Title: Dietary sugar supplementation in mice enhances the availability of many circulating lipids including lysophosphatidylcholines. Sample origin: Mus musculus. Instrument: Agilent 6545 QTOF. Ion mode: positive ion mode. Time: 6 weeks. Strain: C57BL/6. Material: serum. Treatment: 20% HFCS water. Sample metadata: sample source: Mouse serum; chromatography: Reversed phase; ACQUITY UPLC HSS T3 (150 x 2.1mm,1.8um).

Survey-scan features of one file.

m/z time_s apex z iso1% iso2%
534.3 250 1.5e3 - - -
942.6 250 1.3e3 1 58 -
727.5 250 6.4e2 - - -
422.4 250 5.6e2 - - -
480.8 250 8.5e2 - - -
529.4 250 6.9e2 - - -
151.1 251 5.2e2 - - -
308.3 251 4.5e2 - - -
478.3 253 1.3e3 - - -
291.3 253 2.1e3 1 21 -
705.4 253 9.1e2 1 43 -
898.6 254 1.8e3 1 47 19
748.8 254 1.1e3 - - -
705.9 254 8.7e2 - - -
458.3 254 1.4e3 - - -
458.8 255 7.4e2 - - -
479.3 255 3.6e2 - - -
684.4 256 6.3e2 - - -
247.2 257 4.9e2 - - -
683.9 258 1.0e3 - - -
184.1 258 9.7e2 - - -
662.4 258 7.7e2 - - -
661.9 259 1.6e3 - - -
683.4 259 1.3e3 - - -
543.4 259 4.5e2 - - -
293.2 259 4.5e2 - - -
436.3 259 7.3e2 - - -
283.3 259 4.0e2 - - -
436.8 260 4.6e2 - - -
856.6 260 4.6e2 - - -
508.3 262 1.6e3 1 30 -
661.4 262 1.8e3 - - -
284.3 262 6.9e2 - - -
732.5 262 6.8e2 - - -
1276.7 262 4.1e2 - - -
543.5 263 1.4e3 - - -
1320.7 263 3.9e2 - - -
639.9 264 1.8e3 - - -
327.1 264 7.5e2 - - -
431.2 264 4.1e2 - - -
517.4 265 4.1e2 - - -
617.9 266 2.2e3 - - -
327.4 266 5.8e2 - - -
688.5 267 1.3e3 - - -
1216.7 267 6.1e2 1 67 -
456.2 267 5.5e2 - - -
543.5 267 1.5e3 1 42 -
704.9 267 4.0e2 - - -
618.9 267 3.7e2 - - -
516.4 268 1.0e3 - - -
372.3 268 1.8e3 - - -
326.4 269 2.1e3 - - -
596.4 269 1.4e3 - - -
302.2 269 1.0e3 - - -
689.5 269 5.3e2 - - -
286.3 269 3.7e2 - - -
1172.7 269 1.2e3 - - -
354.3 269 9.5e2 - - -
394.3 269 7.5e2 - - -
543.5 270 1.4e3 - - -
330.3 270 8.5e2 - - -
531.4 270 4.5e2 - - -
473.5 270 3.7e2 - - -
214.9 270 3.6e2 - - -
416.4 270 3.6e2 - - -
459.5 270 6.5e2 - - -
373.4 270 5.5e2 - - -
595.9 271 2.7e3 - - -
518.3 272 5.4e2 - - -
644.5 272 2.0e3 1 35 -
724.5 272 6.9e2 - - -
1173.7 272 6.5e2 1 54 -
596.9 273 4.1e2 - - -
1130.7 274 4.5e2 - - -
1128.7 276 1.5e3 1 87 -
529.4 276 1.3e3 - - -
456.2 276 5.4e2 - - -
569.3 276 4.8e2 - - -
543.5 277 8.5e2 - - -
287.2 277 4.8e2 - - -
440.4 277 3.9e2 - - -
549.4 278 6.5e2 - - -
369.1 278 1.8e3 1 23 -
562.3 278 1.5e3 - - -
655.3 279 1.7e3 - - -
533.3 279 1.7e3 1 42 -
680.5 279 7.7e2 - - -
383.2 279 7.2e2 - - -
286.3 279 3.7e2 - - -
552.9 280 4.3e2 - - -
293.1 280 7.4e2 - - -
656.3 280 6.7e2 - - -
563.3 280 6.1e2 - - -
672.3 280 5.4e2 - - -
370.2 281 1.2e3 - - -
592.4 281 6.8e2 - - -
1084.7 281 2.7e3 1 63 23
551.8 282 2.3e3 - - -
571.4 283 9.1e2 - - -
636.5 283 6.8e2 - - -
279.3 285 8.1e2 - - -
529.8 286 2.4e3 - - -
400.3 286 7.0e2 - - -
313.3 286 4.4e2 - - -
573.4 287 4.2e2 - - -
592.4 287 6.6e2 - - -
399.4 287 4.9e2 - - -
425.2 287 4.6e2 - - -
936.6 287 3.7e2 - - -
507.8 288 1.4e3 - - -
454.3 288 1.1e3 - - -
1320.7 288 4.0e2 - - -
792.8 288 5.6e2 - - -
507.3 289 2.1e3 1 35 -
591.4 290 2.7e3 - - -
596.4 290 5.3e2 - - -
892.5 290 4.7e2 - - -
499.3 291 7.7e2 - - -
760.5 291 5.2e2 - - -
485.8 292 4.1e2 - - -
499.3 293 1.8e3 - - -
485.3 293 6.9e2 - - -
748.8 294 8.7e2 - - -
695.3 294 5.5e2 - - -
327.2 294 4.7e2 - - -
892.2 294 4.7e2 - - -
478.3 295 7.8e2 - - -
694.3 296 1.7e3 - - -
1068.2 296 4.5e2 - - -
534.3 296 3.7e2 - - -
499.4 296 2.2e3 - - -
716.3 296 4.7e2 - - -
544.3 297 8.3e2 - - -
258.1 297 3.5e2 - - -
283.2 297 7.9e2 - - -
485.3 298 6.2e2 - - -
469.4 299 1.0e3 - - -
407.3 299 3.7e2 - - -
1320.7 300 3.8e2 - - -
284.3 302 5.2e2 - - -
441.3 302 4.5e2 - - -
1276.7 302 3.6e2 - - -
528.4 303 4.6e2 - - -
748.8 303 1.0e3 - - -
563.6 304 3.6e2 - - -
580.4 304 1.8e3 - - -
239.1 304 6.3e2 - - -
463.3 304 3.8e2 - - -
716.4 304 3.7e2 - - -
588.8 305 3.5e2 - - -
581.4 306 6.3e2 - - -
572.4 306 3.5e2 - - -
429.3 306 4.2e2 - - -
286.3 307 7.6e2 - - -
484.4 308 4.6e2 - - -
363.3 309 5.8e2 - - -
476.3 309 6.8e2 - - -
151.1 310 3.5e2 - - -
414.3 310 8.1e2 - - -
380.3 311 1.0e3 1 31 -
313.3 311 5.6e2 - - -
195.1 311 7.2e2 - - -
652.2 312 3.8e2 - - -
312.3 312 8.7e2 - - -
688.5 313 4.0e2 - - -
283.3 313 1.2e3 - - -
748.8 314 9.3e2 - - -
322.2 314 5.1e2 - - -
546.4 314 4.1e2 - - -
563.6 315 4.2e2 - - -
482.3 315 5.1e2 - - -
692.5 315 3.7e2 - - -
594.4 316 1.2e3 1 45 -
321.2 317 2.3e3 - - -
572.4 317 8.7e2 1 53 -
644.5 317 7.6e2 - - -
299.3 317 6.3e2 - - -
658.5 318 1.4e3 - - -
702.5 318 8.3e2 1 42 -
253.3 318 4.2e2 - - -
572.4 318 3.6e2 - - -
892.5 320 3.9e2 - - -
648.5 320 3.9e2 - - -
601.5 320 3.5e2 - - -
902.8 320 3.5e2 - - -
184.1 321 1.7e3 - - -
720.3 321 1.6e3 - - -
742.3 321 4.4e2 - - -
504.3 322 6.6e2 - - -
918.2 322 4.6e2 - - -
716.4 322 4.0e2 - - -
600.5 322 8.0e2 - - -
721.3 322 4.7e2 - - -
283.3 323 1.0e3 - - -
412.4 324 4.0e2 - - -
733.5 324 2.2e3 1 32 -
484.4 324 3.6e2 - - -
614.5 325 2.1e3 1 37 -
659.5 325 5.7e2 - - -
548.4 325 4.3e2 - - -
